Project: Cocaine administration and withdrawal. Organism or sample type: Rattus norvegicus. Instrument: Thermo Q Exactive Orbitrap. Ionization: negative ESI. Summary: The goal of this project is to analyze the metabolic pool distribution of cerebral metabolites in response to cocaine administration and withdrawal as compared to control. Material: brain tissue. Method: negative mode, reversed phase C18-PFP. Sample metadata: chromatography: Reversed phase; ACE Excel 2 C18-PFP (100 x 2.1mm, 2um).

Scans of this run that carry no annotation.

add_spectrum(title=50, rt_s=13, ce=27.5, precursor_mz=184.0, peaks=[(88.9,178),(93.0,64),(93.8,56),(96.9,59),(101.1,328),(112.9,61),(125.0,54),(126.0,77),(139.1,999),(139.9,96),(143.3,69),(154.0,105),(155.1,75),(165.1,491)])

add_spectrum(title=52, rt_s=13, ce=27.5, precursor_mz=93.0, peaks=[(92.9,999)])

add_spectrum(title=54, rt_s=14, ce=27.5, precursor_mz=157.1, peaks=[(85.1,5),(112.1,17),(113.0,47),(128.1,7),(138.0,9),(139.2,56),(157.1,999)])

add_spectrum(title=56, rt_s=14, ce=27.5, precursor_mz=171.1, peaks=[(75.0,18),(97.0,27),(109.0,16),(112.8,15),(113.9,13),(115.0,19),(125.0,86),(125.9,57),(127.0,265),(141.1,14),(151.8,20),(153.1,153),(156.3,13),(171.1,999)])

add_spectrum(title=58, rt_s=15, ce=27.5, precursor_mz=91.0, peaks=[(58.9,35),(70.9,88),(89.0,18),(90.9,999)])

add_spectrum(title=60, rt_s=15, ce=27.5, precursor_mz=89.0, peaks=[(70.9,7),(89.0,999)])

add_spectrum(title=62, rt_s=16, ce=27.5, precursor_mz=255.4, peaks=[(149.0,40),(181.4,44),(193.1,68),(211.1,92),(212.1,26),(222.8,43),(225.1,47),(232.9,98),(236.8,999),(238.0,116),(238.7,32),(240.2,88),(245.9,173),(255.0,364)])

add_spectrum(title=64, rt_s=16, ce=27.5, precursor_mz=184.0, peaks=[(59.0,78),(69.1,97),(88.9,630),(96.0,76),(97.0,75),(101.0,173),(109.1,123),(111.0,69),(113.0,78),(139.0,999),(140.0,135),(141.2,69),(165.1,710),(166.1,136)])

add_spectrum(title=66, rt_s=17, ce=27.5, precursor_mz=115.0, peaks=[(71.0,21),(96.7,16),(114.9,999)])

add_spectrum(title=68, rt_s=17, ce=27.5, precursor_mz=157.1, peaks=[(70.8,16),(84.9,20),(96.1,7),(101.0,11),(110.9,15),(112.0,18),(113.0,74),(117.1,10),(127.1,6),(129.1,9),(139.0,69),(157.0,999)])

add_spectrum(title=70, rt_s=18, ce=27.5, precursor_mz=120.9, peaks=[(77.0,50),(92.9,6),(120.9,999)])

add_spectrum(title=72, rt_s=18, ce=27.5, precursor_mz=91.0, peaks=[(59.0,61),(70.9,59),(88.9,35),(90.9,999)])

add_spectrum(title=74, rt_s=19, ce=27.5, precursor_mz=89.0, peaks=[(88.1,110),(89.0,999)])

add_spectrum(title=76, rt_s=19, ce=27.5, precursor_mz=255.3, peaks=[(97.1,36),(112.7,24),(191.4,22),(193.1,36),(211.1,281),(233.2,43),(233.9,46),(236.0,32),(236.9,999),(237.9,55),(242.5,75),(245.7,215),(246.5,237),(255.4,251)])

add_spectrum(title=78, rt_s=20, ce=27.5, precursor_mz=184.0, peaks=[(89.0,430),(101.0,192),(109.2,182),(112.9,134),(118.9,114),(122.8,96),(125.0,264),(139.1,999),(140.5,225),(154.9,166),(165.0,473),(166.0,343),(167.0,145),(184.1,99)])

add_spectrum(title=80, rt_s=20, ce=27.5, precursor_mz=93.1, peaks=[(92.9,999)])

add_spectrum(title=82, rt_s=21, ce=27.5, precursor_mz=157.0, peaks=[(94.9,23),(112.5,14),(113.1,43),(127.1,5),(129.0,13),(137.8,9),(139.1,72),(139.9,9),(157.0,999)])

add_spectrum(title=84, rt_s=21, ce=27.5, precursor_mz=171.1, peaks=[(57.1,11),(77.1,13),(98.0,20),(99.0,19),(125.1,46),(126.1,86),(127.0,305),(130.1,46),(139.1,26),(152.1,30),(153.1,225),(154.0,49),(168.0,19),(171.1,999)])

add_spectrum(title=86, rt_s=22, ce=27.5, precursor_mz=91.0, peaks=[(59.0,50),(70.8,66),(75.0,6),(89.0,44),(91.0,999)])

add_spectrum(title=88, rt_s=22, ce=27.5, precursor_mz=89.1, peaks=[(87.8,69),(88.9,999)])

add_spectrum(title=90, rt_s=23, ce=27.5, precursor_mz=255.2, peaks=[(112.9,27),(162.0,21),(165.8,26),(191.9,54),(195.4,26),(197.2,50),(211.0,53),(235.8,133),(236.9,999),(238.0,64),(239.1,21),(240.8,23),(245.8,188),(255.1,217)])

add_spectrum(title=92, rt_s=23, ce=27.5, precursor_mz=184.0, peaks=[(57.0,107),(88.8,448),(97.0,75),(122.9,80),(125.2,163),(134.9,70),(138.9,999),(140.0,100),(141.2,226),(154.9,77),(165.1,519),(166.1,194),(167.2,78),(175.0,77)])

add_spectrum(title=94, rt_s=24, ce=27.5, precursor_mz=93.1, peaks=[(92.1,48),(92.9,999)])

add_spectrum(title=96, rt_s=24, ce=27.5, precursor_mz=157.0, peaks=[(85.0,24),(99.1,30),(100.9,13),(112.2,11),(112.9,86),(116.9,6),(127.0,7),(139.1,52),(157.1,999)])

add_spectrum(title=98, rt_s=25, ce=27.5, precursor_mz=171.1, peaks=[(59.1,21),(75.1,10),(96.7,19),(98.2,11),(101.0,22),(109.0,23),(114.9,47),(124.9,58),(126.4,95),(127.0,309),(128.1,11),(153.1,191),(154.0,78),(171.1,999)])

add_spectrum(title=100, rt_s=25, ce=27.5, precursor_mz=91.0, peaks=[(59.0,43),(71.0,80),(88.9,28),(91.1,999)])

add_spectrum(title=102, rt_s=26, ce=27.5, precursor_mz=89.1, peaks=[(87.9,75),(89.0,999)])

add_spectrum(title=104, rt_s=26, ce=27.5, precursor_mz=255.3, peaks=[(110.9,28),(123.0,20),(137.1,38),(153.2,23),(210.1,25),(211.1,118),(213.2,36),(232.6,25),(236.0,162),(236.9,999),(237.9,98),(240.4,31),(247.0,23),(255.1,687)])

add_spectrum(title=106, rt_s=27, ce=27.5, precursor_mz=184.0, peaks=[(69.1,135),(73.0,73),(87.1,58),(89.0,437),(108.9,112),(120.7,99),(125.0,117),(138.2,103),(139.1,999),(140.0,191),(141.1,168),(165.0,747),(165.8,66),(168.9,81)])

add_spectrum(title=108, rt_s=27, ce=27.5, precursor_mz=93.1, peaks=[(92.4,188),(93.1,999)])
